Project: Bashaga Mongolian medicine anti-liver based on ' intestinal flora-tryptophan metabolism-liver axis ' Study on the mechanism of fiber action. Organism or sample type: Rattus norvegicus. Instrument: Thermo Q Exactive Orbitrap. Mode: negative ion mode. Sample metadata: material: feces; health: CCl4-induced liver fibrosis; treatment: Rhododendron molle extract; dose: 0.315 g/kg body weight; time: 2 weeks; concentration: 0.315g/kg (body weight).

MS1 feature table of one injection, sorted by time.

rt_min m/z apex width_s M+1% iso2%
4.82 393.265 3.5e5 11 - -
4.82 299.186 2.9e5 15 - -
4.82 549.252 2.9e5 13 - -
4.82 379.212 2.7e5 11 - -
4.82 224.803 2.5e5 30 - -
4.82 226.801 1.9e5 24 - -
4.82 593.334 1.5e5 20 - -
4.82 391.285 1.2e5 22 - -
4.82 586.321 8.2e4 22 - -
4.82 161.875 6.5e4 37 - -
4.85 553.211 5.5e5 11 - -
4.85 539.229 5.1e5 11 - -
4.85 535.364 4.1e5 11 33 -
4.85 325.202 3.1e5 28 - -
4.85 574.299 2.8e5 11 34 -
4.85 316.135 2.3e5 30 - -
4.85 557.312 2.2e5 39 - -
4.85 417.231 1.7e5 13 - -
4.85 493.262 1.1e5 22 - -
4.85 513.252 1.1e5 11 - -
4.89 323.186 5.8e5 13 - -
4.89 363.254 2.0e5 15 - -
4.89 602.224 1.8e5 9 - -
4.89 361.202 1.4e5 11 - -
4.89 349.169 1.3e5 9 - -
4.89 549.288 1.3e5 15 - -
4.89 280.622 1.3e5 15 - -
4.89 497.221 1.1e5 24 - -
4.89 559.348 1.1e5 17 - -
4.89 555.211 9.1e4 7 - -
4.89 569.240 7.5e4 17 - -
4.89 669.258 6.2e4 11 - -
4.93 879.597 4.3e5 9 45 -
4.93 369.137 2.9e5 9 - -
4.93 391.249 2.7e5 11 - -
4.93 443.256 2.5e5 11 - -
4.93 401.200 2.4e5 11 - -
4.93 547.327 1.4e5 11 - -
4.93 449.200 1.2e5 11 - -
4.93 371.207 8.7e4 15 - -
